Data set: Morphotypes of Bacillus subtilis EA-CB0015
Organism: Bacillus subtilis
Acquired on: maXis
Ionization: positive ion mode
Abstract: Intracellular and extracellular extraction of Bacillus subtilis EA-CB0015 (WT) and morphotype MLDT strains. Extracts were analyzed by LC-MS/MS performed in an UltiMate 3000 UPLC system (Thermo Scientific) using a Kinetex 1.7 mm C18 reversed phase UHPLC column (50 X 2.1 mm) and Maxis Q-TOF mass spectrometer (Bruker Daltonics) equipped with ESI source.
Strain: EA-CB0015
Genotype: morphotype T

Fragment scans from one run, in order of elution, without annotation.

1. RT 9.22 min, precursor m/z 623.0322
W (up to 4%):
329.958 333.949 349.966 352.944 373.966 391.972 416.953
M (4 to 15%):
125.991 245.936 248.977 269.938 274.936 287.945 288.929 289.941 290.927 291.946 311.947 351.957 353.956 395.967 415.972 457.980 478.992 493.999 541.007 559.019
S (15 to 50%):
331.955 393.970 413.978 455.985 475.993 477.990 558.017
VS (over 50%):
540.006 623.029

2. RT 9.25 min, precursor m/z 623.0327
W (up to 4%):
125.993 248.981 292.919 349.962 352.941 435.980 496.004
M (4 to 15%):
245.938 269.936 287.947 289.944 290.926 291.942 311.946 329.958 333.948 351.959 353.958 373.963 395.967 414.960 414.988 457.990 478.981 559.021
S (15 to 50%):
331.953 393.972 413.976 415.974 455.988 475.992 477.989 541.008 558.018
VS (over 50%):
540.007 623.030

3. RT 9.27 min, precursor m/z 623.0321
W (up to 4%):
125.990 168.003 206.971 267.945 270.974 311.942 329.956 332.936 333.948 395.961 411.977 477.001 478.989 495.996
M (4 to 15%):
269.936 274.932 287.952 289.943 290.925 291.936 331.953 349.970 351.959 353.956 413.980 415.974 457.983 541.009 559.019
S (15 to 50%):
393.972 455.988 475.993 477.988 558.018
VS (over 50%):
540.006 623.032

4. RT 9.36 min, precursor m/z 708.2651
M (4 to 15%):
111.115 178.125 225.221 239.092 311.143 317.027 319.115 331.188 333.027 333.064 355.279 383.097 399.088 408.229 417.129 433.130 523.463 531.209 537.279 538.280 551.328 607.403 611.165 652.166 652.217 653.201 669.133 671.218 685.231 687.249 692.241
S (15 to 50%):
651.196 668.237 670.235
VS (over 50%):
667.236 669.231

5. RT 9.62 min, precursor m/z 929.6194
W (up to 4%):
121.064 123.042 158.966 198.995 266.141 267.126 315.123 341.274 355.135 427.174
M (4 to 15%):
269.010 277.096 299.253 342.303 448.151 565.525 645.232 645.335
VS (over 50%):
929.621

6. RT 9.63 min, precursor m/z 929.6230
M (4 to 15%):
96.091 123.036 140.078 150.060 190.903 197.084 197.112 206.895 237.109 255.162 271.112 277.073 277.101 291.082 323.148 335.233 344.779 347.037 351.170 365.105 375.151 427.747 434.073 453.209 535.085 567.507 592.538 645.347 657.643 679.163 687.385
VS (over 50%):
929.616

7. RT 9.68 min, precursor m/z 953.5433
W (up to 4%):
147.086 189.088 203.101 217.119 219.099 237.102 417.186 619.222 712.279 732.333 733.425 734.421 767.353 823.421
M (4 to 15%):
107.049 205.121 415.175 416.175 471.229 472.233 527.294 565.230 621.299 677.356 711.284 729.293 732.436
S (15 to 50%):
149.059 163.111 564.229 620.295 675.355 676.359 731.416
VS (over 50%):
563.229 619.291

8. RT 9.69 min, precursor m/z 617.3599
M (4 to 15%):
117.089 123.038 136.091 174.099 189.089 203.108 219.145 246.174 259.119 259.210 260.171 261.176 279.169 287.085 292.107 315.162 331.219 331.972 336.097 342.202 351.125 356.149 379.145 403.217 416.132 475.999 540.010 575.517 596.244 597.225 615.506 617.368
S (15 to 50%):
219.175 259.165 336.129
VS (over 50%):
615.578

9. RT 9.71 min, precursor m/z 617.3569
W (up to 4%):
165.091 183.063 195.104 203.146 207.029 208.101 222.127 267.071 307.202 329.197 388.173 389.258 457.176 545.455 609.246 615.456
M (4 to 15%):
95.049 151.115 166.100 197.073 212.881 219.175 235.143 259.169 269.940 300.072 311.199 336.116 357.079 457.206 540.015 558.029
VS (over 50%):
615.578

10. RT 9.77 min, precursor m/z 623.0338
M (4 to 15%):
186.013 204.975 247.933 274.935 287.947 288.936 290.929 291.942 309.957 310.985 311.948 329.960 333.950 351.957 353.959 371.967 373.960 395.962 411.982 416.952 457.979 478.985 494.003 541.007 559.026
S (15 to 50%):
289.943 331.951 393.967 413.975 415.975 455.990 475.990 477.991 558.016
VS (over 50%):
540.006 623.032

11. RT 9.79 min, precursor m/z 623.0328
W (up to 4%):
125.990 149.949 204.974 272.943 292.928 316.943 395.957 414.962 493.997
M (4 to 15%):
269.934 274.938 289.945 290.918 290.938 291.939 309.949 311.943 329.955 331.951 333.947 351.962 353.950 373.960 415.973 457.984 478.987 541.005 559.014
S (15 to 50%):
393.972 413.981 455.984 475.995 477.987 558.012
VS (over 50%):
540.005 623.033

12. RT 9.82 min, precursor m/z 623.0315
W (up to 4%):
186.964 309.950 416.949 477.933 602.021
M (4 to 15%):
204.971 248.982 269.932 274.928 287.943 289.940 290.926 291.939 329.956 330.960 351.956 352.943 353.957 373.962 394.974 395.960 413.970 457.992 478.969 494.011 541.015 559.024
S (15 to 50%):
331.956 393.965 415.974 455.986 475.994 558.017
VS (over 50%):
477.989 540.004 623.036

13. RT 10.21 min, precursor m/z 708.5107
W (up to 4%):
119.085 125.079 137.064 169.135 174.987 182.009 193.084 197.077 198.984 221.116 221.148 271.072 298.146 383.137 401.283 440.193 454.156 495.149 552.237 610.384 705.471
M (4 to 15%):
439.202 497.272 553.334 607.330 608.329 609.400 665.461
S (15 to 50%):
496.268 552.331 608.396 663.449 664.458
VS (over 50%):
495.263 551.327 607.388

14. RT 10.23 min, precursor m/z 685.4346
VS (over 50%):
685.434

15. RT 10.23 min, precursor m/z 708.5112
W (up to 4%):
383.141 554.338 607.312 666.456
M (4 to 15%):
440.206 497.275 553.332 609.400 665.458
S (15 to 50%):
439.201 496.268 552.329 608.391 663.450 664.453
VS (over 50%):
495.263 551.326 607.389

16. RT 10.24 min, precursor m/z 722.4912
W (up to 4%):
383.140 440.205 497.274 553.332 609.394 665.457 686.441
M (4 to 15%):
439.202 496.268 552.330 608.393 663.456 664.461
S (15 to 50%):
495.265 551.327 607.391
VS (over 50%):
685.435

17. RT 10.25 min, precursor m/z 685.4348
VS (over 50%):
685.435

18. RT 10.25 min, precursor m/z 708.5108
W (up to 4%):
363.170 383.141 440.205 610.401
M (4 to 15%):
497.271 553.332 609.397 665.456
S (15 to 50%):
439.202 496.268 552.331 608.393 663.454 664.457
VS (over 50%):
495.265 551.327 607.390

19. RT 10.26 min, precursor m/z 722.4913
W (up to 4%):
383.136 440.204 497.271 553.330 609.396 685.285
M (4 to 15%):
439.204 496.268 552.331 608.393 663.453 664.452 686.439
S (15 to 50%):
495.264 551.329 607.389
VS (over 50%):
685.434

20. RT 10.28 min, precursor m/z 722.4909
W (up to 4%):
383.136 440.207 495.180 497.274 553.336 607.293 609.398 664.457 665.453 686.438
M (4 to 15%):
439.200 496.269 552.336 608.393 663.454
S (15 to 50%):
495.265 551.328 607.394
VS (over 50%):
685.436

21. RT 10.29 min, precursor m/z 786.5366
W (up to 4%):
122.095 126.069 170.024 239.070 245.041 253.119 261.154 281.182 284.127 291.083 293.925 315.111 321.129 387.204 413.185 439.124 563.477 608.401 664.444 685.369 784.137
M (4 to 15%):
123.090 495.259 496.265 551.324 552.326 607.393
S (15 to 50%):
125.083
VS (over 50%):
124.087

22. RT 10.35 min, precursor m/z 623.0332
M (4 to 15%):
109.067 192.074 204.970 205.041 208.894 245.933 252.096 267.945 269.939 274.937 287.942 290.010 291.939 338.232 349.962 391.987 394.966 395.008 395.968 396.174 414.961 415.975 455.983 479.004 488.242 541.026 621.380
S (15 to 50%):
125.992 351.959 393.972 413.978 475.997 477.984 558.019
VS (over 50%):
540.002 623.032

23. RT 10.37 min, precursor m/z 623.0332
M (4 to 15%):
177.076 181.076 207.099 216.926 221.106 235.133 251.093 270.977 285.950 287.948 290.933 337.370 349.956 352.945 353.947 353.970 354.936 394.980 395.957 412.969 499.268 542.025 559.020 563.472 621.488
S (15 to 50%):
209.077 232.920 331.952 413.975 415.957 455.986 475.991 477.986 558.018
VS (over 50%):
540.002 623.027

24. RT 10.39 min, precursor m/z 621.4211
M (4 to 15%):
125.992 205.977 226.972 246.923 250.911 267.939 268.970 274.936 279.121 279.148 290.922 313.254 337.158 371.963 373.235 375.280 415.966 478.987 494.005 538.052 558.522 619.520
S (15 to 50%):
269.938 289.937 331.954 333.247 351.961 393.974 413.976 455.987 475.995 541.000 558.010 563.459
VS (over 50%):
477.990 540.010

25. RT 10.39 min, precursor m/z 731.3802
M (4 to 15%):
132.989 163.072 207.095 237.112 251.113 253.113 262.116 265.208 279.165 281.023 294.144 311.150 354.981 365.099 375.157 393.189 415.142 426.216 435.213 457.030 559.378 560.516 565.465 571.479 677.227 687.445 688.409 688.451 729.586
S (15 to 50%):
564.469 686.441
VS (over 50%):
563.463

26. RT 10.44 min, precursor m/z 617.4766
W (up to 4%):
119.049 123.046 132.986 155.078 170.978 179.069 184.988 186.887 204.062 207.020 215.990 216.930 238.131 248.101 251.119 261.114 266.991 279.066 329.942 393.979 431.230 549.265 558.477 615.514
M (4 to 15%):
561.527 615.575
S (15 to 50%):
560.520
VS (over 50%):
559.515

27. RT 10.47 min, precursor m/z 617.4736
W (up to 4%):
124.094 183.955 194.048 195.099 211.087 219.105 219.969 226.854 255.056 264.113 273.160 315.169 371.158 539.995 560.318
M (4 to 15%):
123.057 281.110 297.128 319.945 325.146 433.975 561.507 615.583
S (15 to 50%):
560.526
VS (over 50%):
559.517

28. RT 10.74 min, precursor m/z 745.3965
M (4 to 15%):
101.071 121.064 123.040 129.128 184.889 189.017 190.082 195.006 195.101 210.080 223.094 253.158 279.127 280.197 314.272 319.261 339.139 345.196 349.200 372.884 408.257 431.193 576.367 579.448 579.497 681.447
S (15 to 50%):
578.479
VS (over 50%):
577.477

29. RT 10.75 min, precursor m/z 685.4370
M (4 to 15%):
123.038 137.059 151.077 158.956 169.040 179.066 193.081 195.000 205.085 219.057 220.126 221.108 223.097 228.946 231.059 235.128 243.021 263.127 265.091 287.954 305.142 322.962 323.145 339.179 343.143 343.974 373.171 376.000 381.177 467.113 515.419 577.485 627.548 683.330 683.610
VS (over 50%):
685.440

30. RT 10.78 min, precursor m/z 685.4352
M (4 to 15%):
132.994 137.053 158.960 179.068 181.068 183.122 184.892 185.988 198.995 209.075 225.077 235.123 251.123 281.138 284.938 289.083 293.184 309.168 311.132 313.142 323.189 330.099 332.968 334.907 337.127 339.173 345.238 361.138 369.182 377.205 383.202 430.333 443.769 461.226 483.306
VS (over 50%):
685.440

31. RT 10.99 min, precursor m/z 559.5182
M (4 to 15%):
120.035 137.058 139.074 158.975 166.052 175.031 191.062 196.072 209.079 211.079 237.105 256.126 267.120 273.154 275.123 311.135 342.102 347.244 365.214 368.212 371.040 393.157 427.229 431.366 473.324 477.018 500.402 557.151 557.403 557.498
VS (over 50%):
559.517

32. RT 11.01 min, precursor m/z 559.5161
M (4 to 15%):
103.016 121.107 132.987 137.069 137.100 158.961 170.043 179.073 181.115 191.178 219.026 219.095 223.100 225.012 228.988 231.025 233.082 263.130 288.082 328.104 347.213 415.045 419.307 422.253 461.369 473.105 489.298 499.084 501.333 557.305 557.414
VS (over 50%):
559.518

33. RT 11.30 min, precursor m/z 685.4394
M (4 to 15%):
123.041 158.965 161.018 174.936 176.067 181.089 193.000 193.079 197.013 213.041 217.078 226.948 227.093 231.013 236.905 237.107 269.049 274.030 275.119 277.115 285.137 311.154 321.237 325.099 326.940 335.184 351.176 377.269 443.172 466.000 483.236 501.231 533.442 590.556 682.637
VS (over 50%):
685.438

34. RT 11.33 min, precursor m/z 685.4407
M (4 to 15%):
119.009 123.041 153.069 158.966 170.027 177.015 193.080 204.036 207.098 209.080 226.949 237.099 251.120 255.125 263.127 273.055 283.113 295.150 351.173 381.147 382.984 397.185 405.937 604.983
VS (over 50%):
685.437

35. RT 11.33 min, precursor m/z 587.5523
M (4 to 15%):
99.040 158.957 161.015 167.032 174.017 177.071 193.055 197.077 209.044 237.036 237.106 249.117 250.972 265.111 269.130 279.158 296.998 313.146 315.176 316.196 330.306 339.129 399.058 417.308 451.012 517.345 519.259 530.379 585.413 585.566
VS (over 50%):
587.551

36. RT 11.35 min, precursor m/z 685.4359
M (4 to 15%):
107.967 112.062 158.963 170.971 175.984 180.958 182.079 184.887 209.110 225.088 237.114 247.057 248.865 263.153 265.136 277.174 279.118 280.997 303.119 313.093 321.088 343.240 353.143 361.020 365.204 377.240 386.237 397.190 405.199 428.996 433.049 439.197 447.163 455.226 551.306
VS (over 50%):
685.440

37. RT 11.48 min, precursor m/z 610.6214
M (4 to 15%):
123.046 135.000 137.057 158.967 164.069 183.060 205.038 209.085 210.999 219.001 222.121 251.091 253.102 282.221 283.270 287.086 293.172 300.308 303.075 310.383 311.118 329.149 331.994 341.151 355.079 361.226 541.285 559.801 566.568
S (15 to 50%):
281.288 299.308 309.324 311.313 327.335
VS (over 50%):
282.278 310.306

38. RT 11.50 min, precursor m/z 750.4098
W (up to 4%):
117.946 132.989 145.111 156.008 158.971 161.017 175.041 176.067 184.880 195.058 200.954 221.044 223.092 245.149 275.081 287.092 291.171 295.142 313.177 323.153 383.176 525.078 587.557 696.379 707.955 709.189 709.226 710.138
M (4 to 15%):
226.954 695.353 709.276 713.380
S (15 to 50%):
711.379 712.382
VS (over 50%):
709.381 710.382

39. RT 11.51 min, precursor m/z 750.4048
W (up to 4%):
139.036 147.123 162.999 169.038 177.083 193.084 226.953 273.156 300.992 306.194 323.175 333.171 452.232 587.554 653.313 693.350 694.350 710.166 710.281 711.210 713.396
S (15 to 50%):
711.378 712.385
VS (over 50%):
709.379 710.381

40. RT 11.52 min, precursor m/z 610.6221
W (up to 4%):
153.052 162.995 172.988 173.092 179.089 195.097 198.081 209.078 225.068 235.131 237.109 271.003 277.977 295.122 327.266 339.038 365.185 379.178 385.149 475.162 565.476
M (4 to 15%):
181.085 283.277 284.281 300.307 328.335 544.992 565.562 566.562
S (15 to 50%):
281.292 299.301 309.325 311.312 327.336
VS (over 50%):
282.277 310.305
